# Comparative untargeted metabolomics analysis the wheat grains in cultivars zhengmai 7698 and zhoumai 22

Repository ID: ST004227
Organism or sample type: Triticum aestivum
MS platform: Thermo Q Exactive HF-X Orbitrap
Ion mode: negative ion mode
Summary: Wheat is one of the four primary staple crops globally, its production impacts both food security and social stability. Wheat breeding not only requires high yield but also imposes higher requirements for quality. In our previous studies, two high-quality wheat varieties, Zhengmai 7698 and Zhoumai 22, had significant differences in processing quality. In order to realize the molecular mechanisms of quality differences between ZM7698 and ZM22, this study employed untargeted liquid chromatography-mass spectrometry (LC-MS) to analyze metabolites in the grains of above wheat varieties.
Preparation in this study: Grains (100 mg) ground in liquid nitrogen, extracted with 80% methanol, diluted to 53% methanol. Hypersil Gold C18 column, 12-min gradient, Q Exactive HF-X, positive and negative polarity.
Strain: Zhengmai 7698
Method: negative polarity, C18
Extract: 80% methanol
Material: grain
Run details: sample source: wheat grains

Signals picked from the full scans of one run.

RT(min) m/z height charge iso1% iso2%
8.58 385.9388 2.4e6 - - -
8.58 489.1753 1.1e6 - - -
8.59 455.2415 1.5e6 - - -
8.60 146.9966 2.8e6 - - -
8.60 426.9233 1.0e6 - - -
8.61 374.9066 2.3e6 - - -
8.63 293.2122 1.5e6 1 23 -
8.65 896.5625 6.5e6 1 54 15
8.65 666.0605 1.9e6 1 48 -
8.65 580.2873 1.6e6 1 27 -
8.65 396.2519 1.0e6 - - -
8.66 452.2784 7.2e6 1 22 -
8.66 573.2448 2.3e6 1 35 -
8.66 744.5554 1.6e6 - - -
8.66 770.5629 1.2e6 - - -
8.66 1038.2277 1.0e6 - - -
8.67 698.2905 5.2e6 1 33 -
8.67 766.2779 3.2e6 1 36 -
8.67 834.2657 2.3e6 1 32 -
8.67 902.2527 1.9e6 1 42 -
8.67 970.2399 1.3e6 1 34 -
8.68 249.1494 6.5e6 1 15 -
8.68 597.2887 1.1e6 - - -
8.68 552.2863 1.0e6 - - -
8.69 529.3017 4.0e6 1 28 -
8.69 311.2592 2.4e6 - - -
8.69 465.2139 2.1e6 - - -
8.69 1240.6955 1.9e6 1 60 -
8.69 327.2540 1.4e6 - - -
8.70 713.3528 5.2e6 1 34 33
8.70 927.3436 2.3e6 1 47 -
8.70 881.3380 1.6e6 1 53 -
8.70 831.5860 1.5e6 - - -
8.70 221.6593 1.1e6 - - -
8.71 415.1457 7.7e6 1 18 -
8.71 745.3635 6.6e6 1 48 11
8.71 813.3508 2.9e6 1 40 -
8.71 1355.7556 1.7e6 1 83 -
8.71 949.3249 1.5e6 1 30 -
8.71 399.3478 1.4e6 - - -
8.71 568.3062 1.3e6 - - -
8.71 538.3149 1.2e6 - - -
8.71 806.5842 1.1e6 - - -
8.71 995.3310 1.0e6 - - -
8.72 959.5948 3.6e6 1 56 -
8.73 913.5896 2.0e6 - - -
8.74 269.2122 8.2e6 1 17 -
8.74 769.5580 4.5e6 - - -
8.74 337.1996 3.7e6 1 17 -
8.74 461.2636 2.7e6 1 25 -
8.74 499.2081 1.4e6 - - -
8.74 1100.5232 1.2e6 - - -
8.75 431.2202 6.8e6 1 24 -
8.75 450.2626 2.5e6 - - -
8.76 520.2680 7.3e6 1 29 -
8.77 542.2502 2.6e6 1 26 -
8.77 610.2378 1.4e6 - - -
8.77 550.3155 1.4e6 1 28 -
8.77 509.2401 1.1e6 - - -
8.78 341.1088 1.9e6 - - -
8.79 649.3444 7.2e6 1 42 10
8.79 612.2534 6.5e6 1 26 -
8.79 299.2590 6.4e6 1 20 -
8.79 680.2409 5.2e6 1 29 -
8.79 748.2285 3.3e6 1 29 -
8.79 339.2150 2.0e6 - - -
8.79 816.2165 1.9e6 1 32 -
8.79 367.2465 1.8e6 1 32 -
8.79 534.3025 1.7e6 1 45 -
8.79 112.9862 1.4e6 - - -
8.79 884.2033 1.2e6 1 40 -
8.80 603.3389 8.0e6 1 32 8
8.80 271.2278 5.3e6 1 19 -
8.80 717.3318 1.6e6 1 36 -
8.81 387.2905 1.2e6 1 36 -
8.81 408.2755 1.1e6 - - -
8.82 784.5121 1.3e6 - - -
8.83 297.2434 7.6e6 1 19 -
8.83 485.2789 3.8e6 1 28 -
8.83 490.2937 2.6e6 1 30 -
8.83 365.2308 2.4e6 - - -
8.83 295.2278 2.4e6 1 20 -
8.85 355.3218 4.5e6 1 24 -
8.85 390.2862 3.9e6 1 23 -
8.85 442.8941 2.0e6 - - -
8.85 253.0927 1.7e6 - - -
8.85 294.9533 1.5e6 - - -
8.85 226.9657 1.5e6 - - -
8.85 293.2123 1.3e6 - - -
8.85 646.8570 1.2e6 - - -
8.85 551.2992 1.2e6 - - -
8.85 1168.5098 1.0e6 1 50 -
8.86 515.3225 6.8e6 1 32 -
8.86 699.3816 2.2e6 1 42 -
8.86 653.3765 2.0e6 1 34 -
8.86 629.3156 1.9e6 1 22 -
8.86 1032.5365 1.8e6 - - -
8.88 306.0765 1.3e6 - - -
8.90 438.2626 2.4e6 1 20 -
8.90 860.8479 2.0e6 - - -
8.90 526.3152 1.7e6 1 26 -
8.90 816.5332 1.2e6 - - -
8.91 724.8732 6.9e6 1 13 -
8.91 962.5354 6.1e6 1 55 -
8.91 792.8607 4.0e6 - - -
8.91 1030.5230 3.4e6 1 67 -
8.91 635.4169 2.4e6 - - -
8.91 389.3061 2.3e6 1 26 -
8.91 589.9013 2.0e6 - - -
8.91 578.8691 1.7e6 - - -
8.91 1166.4965 1.6e6 1 59 -
8.91 854.8305 1.2e6 - - -
8.93 718.8562 2.7e6 - - -
8.93 1098.5100 2.4e6 - - -
8.93 510.8815 1.9e6 - - -
8.93 1234.4838 1.4e6 1 55 59
8.93 731.2646 1.3e6 1 35 52
8.93 799.2523 1.3e6 - - -
8.94 323.1897 5.3e6 1 18 -
8.94 663.2770 3.6e6 1 39 22
8.94 655.4222 1.2e6 1 46 -
8.95 387.2180 1.2e6 - - -
8.95 397.3685 1.2e6 - - -
8.95 606.3030 1.1e6 - - -
8.96 312.2908 1.6e6 - - -
8.97 313.2748 4.5e6 1 20 -
8.97 972.2553 2.6e6 1 40 -
8.97 584.2992 2.0e6 - - -
8.97 1108.2291 1.5e6 - - -
8.97 381.2622 1.2e6 - - -
8.98 768.2935 7.1e6 1 31 15
8.98 836.2807 5.0e6 1 34 -
8.98 904.2683 3.2e6 1 43 -
8.98 554.3017 2.7e6 1 30 32
8.98 1083.6634 2.5e6 1 49 -
8.98 393.1718 2.1e6 - - -
8.98 1040.2427 2.0e6 1 36 -
8.98 505.2572 1.7e6 - - -
8.98 602.2243 1.1e6 - - -
8.99 816.2161 6.2e6 1 33 9
8.99 1257.8394 5.3e6 1 83 55
8.99 884.2031 4.1e6 - - -
8.99 953.5637 3.5e6 1 53 -
8.99 1063.5984 3.3e6 1 74 22
8.99 1345.8931 2.9e6 1 86 50
8.99 952.1904 2.6e6 1 33 -
8.99 1131.5853 2.5e6 1 61 31
8.99 606.2371 2.2e6 - - -
8.99 1199.5723 1.5e6 1 67 -
8.99 1151.6492 1.4e6 1 46 -
8.99 221.6508 1.3e6 - - -
8.99 654.6044 1.2e6 1 43 -
8.99 1179.5061 1.1e6 - - -
9.00 975.5460 5.8e6 1 49 19
9.00 534.2366 3.3e6 1 29 36
9.00 1043.5328 3.0e6 1 45 -
9.00 674.2236 1.7e6 - - -
9.00 628.2190 1.4e6 - - -
9.00 300.9922 1.2e6 - - -
9.00 196.0374 1.1e6 - - -
9.00 696.2067 1.0e6 - - -
9.00 634.2350 1.0e6 - - -
9.01 651.4116 6.6e6 1 43 -
9.01 433.2360 6.4e6 1 26 -
9.01 610.2378 4.9e6 1 27 -
9.01 457.2959 1.9e6 - - -
9.01 1111.5195 1.7e6 1 47 -
9.01 1325.8250 1.7e6 1 66 50
9.01 885.2060 1.5e6 - - -
9.01 476.0753 1.4e6 - - -
9.01 560.2315 1.2e6 - - -
9.01 1080.6602 1.1e6 - - -
9.01 636.4204 1.1e6 - - -
9.02 992.6084 2.5e6 1 56 -
9.02 678.2250 2.3e6 - - -
9.02 1020.1774 1.4e6 - - -
9.02 746.2134 1.2e6 - - -
9.02 750.2337 1.2e6 - - -
9.03 253.0927 6.3e6 1 11 -
9.03 257.2121 6.0e6 1 20 -
9.03 697.3033 2.8e6 1 28 -
9.03 1343.8894 1.4e6 1 62 -
9.03 626.2683 1.3e6 - - -
9.03 605.3546 1.0e6 - - -
9.04 551.2993 5.5e6 1 33 32
9.04 767.3692 4.9e6 1 34 -
9.04 558.2812 4.0e6 1 26 -
9.04 397.1350 3.0e6 1 20 -
9.04 835.3562 1.7e6 1 40 -
9.04 497.1417 1.5e6 - - -
9.04 325.1999 1.2e6 - - -
9.04 301.2383 1.2e6 - - -
9.04 721.3626 1.1e6 1 41 -
9.05 643.2481 2.9e6 1 39 -
9.05 711.2352 2.1e6 1 34 -
9.05 413.2098 1.8e6 1 21 -
9.05 429.1536 1.6e6 - - -
9.05 565.1285 1.3e6 - - -
9.05 779.2234 1.3e6 - - -
9.06 401.3424 4.0e6 1 36 -
9.06 369.2757 3.9e6 1 20 -
9.06 415.1457 1.2e6 - - -
9.07 489.3068 4.2e6 - - -
9.07 557.2732 1.4e6 - - -
9.07 647.2718 1.3e6 - - -
9.08 725.3975 2.1e6 1 41 -
9.08 679.3910 1.8e6 1 37 -
9.08 443.3013 1.5e6 - - -
9.08 1099.5128 1.4e6 - - -
9.08 928.8354 1.2e6 - - -
9.09 402.2413 2.3e6 1 23 -
9.09 336.2544 1.8e6 - - -
9.09 380.2805 1.2e6 - - -
9.10 297.2433 2.9e6 1 20 -
9.10 341.1088 1.3e6 - - -
9.11 625.3444 1.9e6 1 31 -
9.12 249.9637 2.3e6 - - -
9.12 325.2747 2.2e6 - - -
9.12 656.2408 1.2e6 - - -
9.13 521.9135 2.1e6 - - -
9.13 579.3386 1.9e6 1 36 -
9.13 588.2534 1.4e6 - - -
9.14 466.2937 7.3e6 1 29 -
9.14 295.2277 5.6e6 1 18 -
9.14 363.2153 1.2e6 - - -
9.15 594.3026 1.9e6 - - -
9.15 662.2906 1.1e6 - - -
9.16 433.2359 7.3e6 1 28 -
9.16 339.2151 5.3e6 1 18 -
9.16 501.2238 1.5e6 - - -
9.16 407.2027 1.0e6 - - -
9.17 1244.2036 1.2e6 - - -
9.18 469.2571 2.9e6 1 25 -
9.18 367.2157 2.0e6 - - -
9.18 664.2801 1.5e6 - - -
9.18 790.5601 1.4e6 1 56 -
9.18 830.2644 1.3e6 1 42 -
9.18 898.2508 1.1e6 - - -
9.19 1413.8787 2.6e6 1 69 51
9.19 537.3277 2.3e6 1 26 -
9.19 690.2770 1.5e6 1 35 -
9.19 767.4881 1.3e6 - - -
9.19 731.2640 1.2e6 - - -
9.19 624.2871 1.1e6 - - -
9.20 572.2965 3.4e6 1 29 -
9.20 1234.8424 2.4e6 1 41 -
9.20 622.2897 2.3e6 - - -
9.20 1289.6301 1.9e6 - - -
9.20 694.2884 1.7e6 - - -
9.20 459.2521 1.3e6 - - -
9.20 1481.8647 1.2e6 1 66 67
9.21 505.2577 6.3e6 1 29 -
9.21 663.2766 4.6e6 - - -
9.21 459.2964 3.4e6 1 30 -
9.21 564.0941 3.2e6 1 30 -
9.21 224.0689 2.2e6 - - -
9.21 565.2926 2.2e6 - - -
9.21 608.3577 1.8e6 - - -
9.21 1424.6024 1.7e6 - - -
9.21 221.6542 1.7e6 - - -
9.21 141.0822 1.6e6 - - -
9.21 120.4073 1.6e6 - - -
9.21 531.3171 1.5e6 - - -
9.22 630.3083 1.8e6 1 34 -
9.22 1114.6215 1.7e6 1 80 -
9.22 275.2017 1.7e6 - - -
9.22 1023.6427 1.3e6 - - -
9.22 141.0857 1.3e6 - - -
9.22 415.2257 1.2e6 - - -
9.22 581.3209 1.2e6 - - -
9.22 762.2759 1.1e6 1 51 -
9.23 1287.6241 7.9e6 1 59 -
9.23 1355.6112 4.7e6 1 63 23
9.23 564.5797 3.4e6 1 36 -
9.23 373.0450 3.2e6 1 33 16
9.23 225.0072 3.2e6 - - -
9.23 224.0269 3.0e6 - - -
9.23 313.0785 2.8e6 1 27 -
9.23 1233.8395 2.8e6 - - -
9.23 447.0639 1.7e6 - - -
9.23 564.0681 1.6e6 3 166 -
9.23 240.0586 1.5e6 - - -
9.23 621.4370 1.3e6 - - -
9.23 563.3809 1.1e6 - - -
9.24 165.0400 6.7e6 1 9 -
9.24 350.2699 3.8e6 1 35 -
9.24 507.3171 3.6e6 - - -
9.24 299.0261 3.2e6 1 18 -
9.24 225.0248 2.7e6 - - -
9.24 1423.5995 2.7e6 - - -
9.24 311.2955 1.8e6 - - -
9.24 564.4392 1.4e6 - - -
9.24 241.0563 1.2e6 - - -
9.24 581.1404 1.2e6 - - -
9.24 473.2906 1.1e6 - - -
9.25 564.2902 8.2e6 - - -
9.25 816.6212 4.9e6 1 46 -
9.25 504.2755 4.1e6 - - -
9.25 297.0469 2.2e6 - - -
9.25 760.5582 1.3e6 - - -
9.25 1491.5856 1.2e6 1 79 -
9.25 793.3860 1.0e6 - - -
9.26 904.2684 7.6e6 1 39 11
9.26 725.3972 6.7e6 1 41 12
9.26 716.5179 6.6e6 1 29 -
9.26 679.3913 5.5e6 1 34 10
9.26 972.2554 5.4e6 1 44 14
9.26 453.2012 2.6e6 1 31 -
9.26 775.5363 1.3e6 - - -
9.27 782.4964 5.6e6 1 48 -
9.27 1040.2430 4.0e6 1 44 -
9.27 149.0085 3.7e6 - - -
9.27 714.5498 2.9e6 1 55 -
9.27 455.3166 1.6e6 - - -
9.27 654.6044 1.6e6 1 48 -
9.27 1001.7409 1.6e6 - - -
9.27 473.3274 1.4e6 1 34 -
9.27 363.2542 1.0e6 - - -
9.28 115.9195 3.6e6 - - -
9.28 1108.2299 2.6e6 1 43 -
9.28 157.0109 2.4e6 - - -
9.28 606.5106 1.9e6 1 48 -
9.28 1176.2171 1.7e6 1 44 -
9.29 395.2913 2.4e6 - - -
9.29 634.2959 1.9e6 - - -
9.29 221.6505 1.2e6 - - -
9.29 1094.5923 1.1e6 1 50 -
9.30 469.3322 2.9e6 1 31 -
9.30 1026.6050 2.8e6 1 45 18
9.30 951.5261 2.1e6 1 58 -
9.30 283.2278 1.1e6 - - -
9.31 847.2099 2.1e6 1 30 -
9.31 391.3218 1.2e6 - - -
9.32 779.2234 2.9e6 1 38 -
9.32 915.1981 1.5e6 - - -
9.32 411.2420 1.4e6 - - -
9.32 221.6537 1.1e6 - - -
9.32 983.1852 1.0e6 - - -
9.33 711.2355 4.8e6 1 36 -
9.33 971.6104 1.6e6 1 46 -
9.34 588.2534 6.8e6 1 27 -
9.34 651.3598 1.4e6 - - -
9.35 478.2939 7.2e6 1 28 -
9.35 656.2409 5.5e6 1 27 -
9.35 724.2282 3.5e6 1 29 -
9.35 677.5000 2.6e6 1 43 -
9.35 1000.7378 2.2e6 - - -
9.35 792.2160 2.1e6 1 25 -
9.35 605.3546 1.5e6 - - -
9.35 389.2464 1.3e6 - - -
9.35 860.2029 1.2e6 - - -
9.36 239.2014 3.0e6 - - -
9.36 277.1808 1.2e6 - - -
9.36 546.2812 1.1e6 - - -
9.36 425.3638 1.0e6 - - -
9.37 501.2237 4.6e6 1 26 -
9.37 744.2937 3.2e6 1 32 -
9.37 152.9950 1.6e6 - - -
9.38 676.3059 4.6e6 1 37 -
9.38 491.3742 2.4e6 1 33 59
9.38 112.9704 2.4e6 - - -
9.38 591.1930 1.9e6 - - -
9.38 457.2960 1.7e6 - - -
9.38 441.3011 1.5e6 - - -
9.39 571.2889 6.4e6 - - -
9.39 466.2938 4.0e6 1 26 -
9.39 491.3225 3.9e6 1 24 -
9.39 130.9431 2.6e6 - - -
9.39 812.2810 2.3e6 1 43 -
9.39 880.2682 2.0e6 1 41 -
9.39 948.2556 1.5e6 1 40 -
9.39 112.9862 1.4e6 - - -
9.39 569.2117 1.2e6 - - -
9.39 666.6045 1.1e6 - - -
9.39 307.1891 1.1e6 - - -
9.39 659.1809 1.0e6 - - -
9.39 552.3309 1.0e6 - - -
9.40 496.2682 4.4e6 1 28 -
9.40 471.3115 4.2e6 1 32 -
9.40 465.3403 2.2e6 - - -
9.40 457.3325 2.1e6 1 38 -
9.40 518.2500 1.4e6 - - -
9.40 1016.2437 1.3e6 - - -
9.40 513.3563 1.0e6 1 41 -
9.41 378.9183 7.9e6 1 8 -
9.41 297.2434 7.2e6 1 20 -
9.41 115.9195 5.2e6 - - -
9.41 563.3437 3.8e6 - - -
9.41 465.3073 2.6e6 1 27 -
9.41 365.2308 2.1e6 - - -
9.41 427.2851 1.6e6 - - -
9.41 394.8906 1.2e6 - - -
9.41 419.3016 1.1e6 - - -
9.41 584.5262 1.0e6 1 46 -
9.41 383.2924 1.0e6 - - -
9.42 132.9223 1.4e6 - - -
9.42 630.8860 1.1e6 - - -
9.42 443.3170 1.0e6 - - -
9.44 310.9309 7.0e6 - - -
9.44 619.4220 2.9e6 1 41 -
